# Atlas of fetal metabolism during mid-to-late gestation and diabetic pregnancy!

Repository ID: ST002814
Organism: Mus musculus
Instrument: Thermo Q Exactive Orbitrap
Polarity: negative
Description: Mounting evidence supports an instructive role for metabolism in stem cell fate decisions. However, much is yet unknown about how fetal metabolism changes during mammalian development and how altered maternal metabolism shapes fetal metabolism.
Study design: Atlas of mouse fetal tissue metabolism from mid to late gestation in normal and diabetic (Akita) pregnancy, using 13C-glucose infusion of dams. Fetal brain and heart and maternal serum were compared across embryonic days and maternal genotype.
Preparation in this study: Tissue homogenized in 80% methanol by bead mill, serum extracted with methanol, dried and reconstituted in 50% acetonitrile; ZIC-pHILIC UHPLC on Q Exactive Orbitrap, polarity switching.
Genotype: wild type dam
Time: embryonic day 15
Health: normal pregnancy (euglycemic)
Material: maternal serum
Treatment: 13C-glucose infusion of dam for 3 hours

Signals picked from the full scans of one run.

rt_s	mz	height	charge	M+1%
926	94.955	1.4e4	-	-
926	220.886	1.3e4	-	-
926	422.840	1.1e4	-	-
926	337.866	1.1e4	-	-
930	182.990	1.2e5	-	-
930	354.877	1.1e5	-	-
930	336.867	6.9e4	-	-
930	184.987	4.1e4	-	-
930	240.889	2.1e4	-	-
930	356.000	1.2e4	-	-
930	256.901	1.1e4	-	-
934	158.943	8.7e4	-	-
934	290.028	5.2e4	-	-
934	272.018	3.4e4	-	-
934	356.865	1.6e4	-	-
934	392.833	1.6e4	-	-
934	94.982	1.4e4	-	-
937	294.910	6.4e4	-	-
937	386.846	2.0e4	-	-
937	176.940	1.9e4	-	-
937	156.950	1.9e4	-	-
937	542.789	1.8e4	-	-
937	256.915	1.6e4	-	-
937	282.910	1.5e4	-	-
937	536.781	1.4e4	-	-
937	209.089	1.3e4	-	-
937	253.079	1.3e4	-	-
937	378.857	1.0e4	-	-
941	138.940	1.1e5	-	-
941	224.915	1.0e5	-	-
941	520.807	3.8e4	-	-
941	415.843	1.5e4	-	-
941	394.858	1.2e4	-	-
941	346.853	1.1e4	-	-
944	204.912	2.3e5	-	-
944	194.951	1.5e5	-	-
944	276.900	3.6e4	-	-
944	72.968	2.3e4	-	-
944	114.950	1.8e4	-	-
944	206.910	1.8e4	-	-
944	254.930	1.6e4	-	-
944	312.882	1.6e4	-	-
944	260.879	1.5e4	-	-
944	526.814	1.3e4	-	-
944	118.007	1.3e4	-	-
944	393.955	1.1e4	-	-
944	327.984	1.1e4	-	-
948	376.859	8.4e4	-	-
948	323.873	3.6e4	-	-
948	260.922	2.9e4	-	-
948	315.884	2.8e4	-	-
948	200.941	2.7e4	-	-
948	442.830	2.7e4	-	-
948	320.890	2.6e4	-	-
948	280.881	2.2e4	-	-
948	290.887	1.6e4	-	-
948	486.820	1.6e4	-	-
948	373.852	1.6e4	-	-
948	384.842	1.3e4	-	-
948	498.797	1.1e4	-	-
951	244.905	1.9e5	-	-
951	310.876	1.5e5	-	-
951	312.010	8.4e4	-	-
951	264.907	7.3e4	-	-
951	234.944	5.6e4	-	-
951	377.981	5.1e4	-	-
951	482.823	4.2e4	-	-
951	460.841	4.0e4	-	-
951	426.854	3.5e4	-	-
951	342.872	3.4e4	-	-
951	288.895	3.1e4	-	-
951	365.864	2.3e4	-	-
951	437.824	1.7e4	-	-
951	328.888	1.3e4	-	-
951	246.903	1.1e4	-	-
955	350.869	1.2e5	-	-
955	416.840	1.2e5	-	-
955	370.871	6.1e4	-	-
955	368.866	5.6e4	-	-
955	300.915	5.3e4	-	-
955	448.835	4.8e4	-	-
955	330.879	4.6e4	-	-
955	335.881	4.4e4	-	-
955	316.892	3.5e4	-	-
955	382.864	2.5e4	-	-
955	483.945	2.1e4	-	-
955	548.793	2.1e4	-	-
958	373.883	1.0e5	-	-
958	384.874	5.7e4	-	-
958	436.843	5.5e4	-	-
958	320.901	4.7e4	-	-
958	101.979	3.9e4	-	-
958	434.854	3.6e4	-	-
958	432.857	2.9e4	-	-
958	500.823	2.6e4	-	-
962	505.832	8.9e4	-	-
962	399.869	6.4e4	-	-
962	366.884	6.2e4	-	-
962	333.897	5.8e4	-	-
962	331.892	4.2e4	-	-
962	386.879	3.5e4	-	-
962	94.969	2.3e4	-	-
962	640.777	2.2e4	-	-
968	685.770	3.7e5	-	-
968	632.789	3.3e5	-	-
968	738.753	3.3e5	-	-
968	654.785	2.3e5	-	-
968	791.736	1.9e5	-	-
968	754.078	1.6e5	-	-
968	802.737	1.6e5	-	-
968	844.719	1.5e5	-	-
968	897.700	1.4e5	-	-
968	732.089	1.3e5	-	-
968	860.043	1.3e5	-	-
968	789.401	1.2e5	-	-
968	983.668	1.2e5	-	-
968	82.972	1.2e5	-	-
968	895.364	9.4e4	-	-
968	950.682	8.2e4	-	-
968	873.375	8.1e4	-	-
968	160.963	7.6e4	-	-
968	789.734	7.3e4	-	-
968	719.260	7.1e4	-	-
968	683.770	7.1e4	-	-
968	141.020	6.1e4	-	-
968	739.256	5.9e4	-	-
968	178.974	5.5e4	-	-
968	655.286	5.1e4	-	-
968	919.693	4.3e4	-	-
968	91.637	4.3e4	-	-
971	771.740	2.8e5	-	-
971	100.993	2.7e5	-	-
971	134.984	1.5e5	-	-
971	877.703	1.3e5	-	-
971	760.749	8.7e4	-	-
971	124.039	4.4e4	-	-
971	825.223	4.2e4	-	-
975	228.895	3.9e5	-	-
975	188.969	3.6e5	-	-
975	100.996	3.4e5	-	-
975	200.956	2.7e5	-	-
975	767.411	1.5e5	-	-
975	162.936	1.5e5	-	-
975	166.981	1.4e5	-	-
975	166.948	1.4e5	-	-
975	183.028	1.2e5	-	-
975	100.990	1.0e5	-	-
975	184.996	8.7e4	-	-
975	716.786	8.4e4	-	-
975	188.901	8.1e4	-	-
975	686.273	7.3e4	-	-
975	171.138	6.2e4	-	-
975	772.241	6.1e4	-	-
975	817.394	5.4e4	-	-
978	229.023	4.5e5	-	-
978	100.956	3.2e5	-	-
978	908.703	2.2e5	-	-
978	167.013	2.2e5	-	-
978	122.959	2.2e5	-	-
978	122.957	2.0e5	-	-
978	188.921	1.8e5	-	-
978	207.027	1.7e5	-	-
978	185.033	1.6e5	-	-
978	122.974	1.3e5	-	-
978	122.976	1.3e5	-	-
978	294.764	1.3e5	-	-
978	270.978	1.3e5	-	-
978	163.993	1.2e5	-	-
978	131.966	1.2e5	-	-
978	228.908	1.2e5	-	-
978	162.902	1.1e5	-	-
978	568.830	1.0e5	-	-
978	202.951	1.0e5	-	-
978	334.832	1.0e5	-	-
978	376.905	1.0e5	-	-
978	140.982	1.0e5	-	-
978	560.314	9.4e4	-	-
978	248.996	9.0e4	-	-
978	416.898	8.9e4	-	-
978	838.055	8.6e4	-	-
978	746.746	8.4e4	-	-
978	438.863	8.3e4	-	-
978	621.812	7.6e4	-	-
978	145.020	7.3e4	-	-
978	727.777	7.2e4	-	-
978	666.779	6.5e4	-	-
978	292.907	6.3e4	-	-
978	228.881	5.7e4	-	-
978	149.977	5.6e4	-	-
981	253.926	4.7e5	-	-
981	165.972	4.3e5	-	-
981	401.368	3.7e5	-	-
981	453.848	3.3e5	-	-
981	293.918	3.1e5	-	-
981	204.969	2.7e5	-	-
981	100.981	2.7e5	-	-
981	295.404	2.4e5	-	-
981	652.786	2.4e5	-	-
981	266.928	2.4e5	-	-
981	256.926	2.3e5	-	-
